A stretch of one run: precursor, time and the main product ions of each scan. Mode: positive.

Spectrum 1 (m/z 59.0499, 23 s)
40.4946 16
41.0383 18
41.2239 1
42.0388 6
43.0183 2
43.0692 2
59.0498 100

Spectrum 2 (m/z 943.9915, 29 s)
67.9346 8
74.8834 4
83.0072 3
133.1695 4
136.0711 10
137.0580 30
255.2334 4
283.2381 12
311.0880 4
346.4120 3
410.4071 4
516.8498 15
577.1994 6
581.2605 4
593.2339 6
621.4693 4
656.4159 3
665.5114 4
677.2590 6
690.2741 7
691.7468 5
720.2872 4
729.3456 4
786.8241 6
797.3185 3
822.0428 3
936.3861 4
943.9938 100

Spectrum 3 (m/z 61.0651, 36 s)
40.4939 100
40.9942 20
41.0400 70
41.8803 4
43.0564 71
43.0930 8
44.0582 16
54.9871 4
61.0631 13

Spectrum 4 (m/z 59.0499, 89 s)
40.4932 14
41.0393 9
42.0322 2
42.0548 1
43.0189 2
59.0501 100

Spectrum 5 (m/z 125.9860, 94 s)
40.9700 14
41.0405 14
43.0213 9
44.9901 8
49.0030 10
53.0424 3
53.9491 7
56.9413 4
58.9687 22
69.0698 17
71.0462 4
78.0219 4
80.0445 4
83.0477 11
84.9596 100
85.0065 7
85.0319 4
85.0732 3
92.1153 5
98.0671 11
108.0430 7
109.0200 8

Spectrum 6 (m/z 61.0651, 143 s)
40.4948 100
41.0403 30
41.0942 4
41.1964 5
43.0335 11
43.0544 48
43.0918 4
47.0099 9
55.4076 4
56.9433 21
58.0496 9

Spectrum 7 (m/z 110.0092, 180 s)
43.0185 3
49.0026 100
49.0637 5
61.0086 7
66.0194 6
68.9828 19
69.9830 3
70.0341 13

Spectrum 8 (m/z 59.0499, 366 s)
40.4954 11
41.0393 8
43.0196 7
56.9676 3
59.0488 100

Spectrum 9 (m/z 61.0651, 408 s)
40.4936 100
40.5516 4
41.0373 8
41.5180 3
42.4888 18
42.6011 3
43.0548 71
43.1145 5
44.0095 6
44.0347 6
46.3618 10
49.0004 17

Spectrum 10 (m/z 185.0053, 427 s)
41.9420 3
84.9587 100
86.8847 4
95.0227 4
97.0269 8
97.9555 22
124.0445 8
125.0281 9
130.9781 10
139.0334 30
139.0716 5
141.0060 12
145.9722 5
170.0417 26
185.0035 26

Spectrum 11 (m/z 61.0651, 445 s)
40.4932 40
41.0357 17
43.0564 100
43.1144 4
47.0106 17
47.1066 6

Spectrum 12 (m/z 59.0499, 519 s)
40.4954 12
40.5347 1
41.0376 10
41.0637 1
42.0350 5
43.0223 4
43.0521 2
44.0281 2
59.0504 100

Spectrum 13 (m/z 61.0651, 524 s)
40.4929 92
40.5467 6
43.0557 100
43.1027 6
44.0577 10
45.0216 28
55.8658 5

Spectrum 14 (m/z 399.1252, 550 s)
51.0017 48
80.9463 89
89.9520 29
205.0622 100
219.2083 35
222.9485 90
237.0701 97
237.1317 51
260.9943 30
284.8581 66
284.9166 34
294.8222 88
304.9478 63
304.9875 39
312.1410 34
321.8201 44
339.8940 76
346.1088 29

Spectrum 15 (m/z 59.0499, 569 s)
40.4934 4
40.5080 2
41.0390 24
43.0548 6
55.0157 5
59.0495 100

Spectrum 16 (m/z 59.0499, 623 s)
40.4931 22
40.5510 1
41.0388 11
41.0951 1
42.0379 2
43.0194 4
47.5109 4
59.0495 100

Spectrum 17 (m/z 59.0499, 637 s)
40.4930 16
40.5508 1
40.9045 1
41.0405 4
42.0354 3
42.0640 1
44.0137 1
57.0313 2
59.0504 100

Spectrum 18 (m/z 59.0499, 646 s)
40.4951 28
40.5547 1
41.0383 16
41.0712 1
43.0177 5
43.0539 4
44.0114 4
44.0242 3
59.0500 100

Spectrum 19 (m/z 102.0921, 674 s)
41.0398 14
42.0349 42
43.0551 100
44.0578 5
59.0500 3
61.0083 8
64.0159 4

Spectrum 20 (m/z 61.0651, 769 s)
40.4940 100
40.5304 7
40.5535 5
43.0539 18
44.0135 21
44.0428 6

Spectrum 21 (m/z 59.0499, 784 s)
40.4949 11
41.0404 14
42.0330 1
43.0140 2
44.0497 3
50.9904 1
59.0502 100

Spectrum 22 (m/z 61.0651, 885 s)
40.4927 98
43.0220 5
43.0562 100
43.1102 7
43.1901 5

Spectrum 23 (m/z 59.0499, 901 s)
40.4917 4
40.9894 2
41.0385 14
42.0413 2
43.0169 2
43.0543 1
44.0127 3
59.0506 100

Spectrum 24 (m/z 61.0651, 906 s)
40.4939 100
40.5536 6
40.5693 4
40.7546 5
40.7810 5
41.0382 11
41.6786 3
42.4882 12
43.0231 5
43.0554 41
43.0852 4
45.0292 7
49.0002 10
53.4125 4
58.9752 4

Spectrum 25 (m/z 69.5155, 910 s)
41.0392 4
42.0352 5
43.0175 10
43.0525 18
45.0346 4
49.0028 30
53.0385 4
53.6563 3
54.9825 7
55.0547 100
55.2990 3
55.9326 9

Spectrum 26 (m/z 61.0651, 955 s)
40.4944 100
40.5309 8
41.0378 25
43.0203 17
43.0539 79
43.1681 6
43.5072 5
43.7762 5
44.7369 10
50.6822 4

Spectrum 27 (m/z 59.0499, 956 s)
40.4933 8
41.0399 16
42.0315 3
42.0706 1
43.0564 5
44.0310 1
59.0497 100

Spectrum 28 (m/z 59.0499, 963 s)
40.4935 11
41.0388 13
41.0721 2
43.0164 4
43.0354 2
43.0535 1
47.9025 1
56.9878 1
59.0500 100

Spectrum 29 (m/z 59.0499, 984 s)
40.4962 15
41.0392 14
41.0694 1
43.0183 3
43.0525 1
43.1742 2
44.0137 3
44.0466 2
54.9860 1
59.0493 100

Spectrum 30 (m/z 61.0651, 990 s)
40.4937 100
40.5373 5
40.8310 4
40.8601 4
41.0417 4
43.0157 7
43.0554 48
44.9956 3

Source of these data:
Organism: Fraxinus excelsior
Instrument: 6520 Q-TOF LC/MS (Agilent)
Study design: Untargeted leaf metabolomics of ash (Fraxinus excelsior) trees with low or high susceptibility to ash dieback caused by Hymenoscyphus fraxineus. Five tolerant and five susceptible genotypes were each sampled in triplicate to find discriminating features such as iridoid glycosides.
Health: high susceptibility to ash dieback
Genotype: tree genotype F
Material: leaf
Extract: 80% methanol
Dataset: MetaboLights MTBLS372 - GNPS Metabolomic profiling of Fraxinus excelsior genotypes tolerant or susceptible to ash dieback disease reveals changes in iridoid glycosides
MassIVE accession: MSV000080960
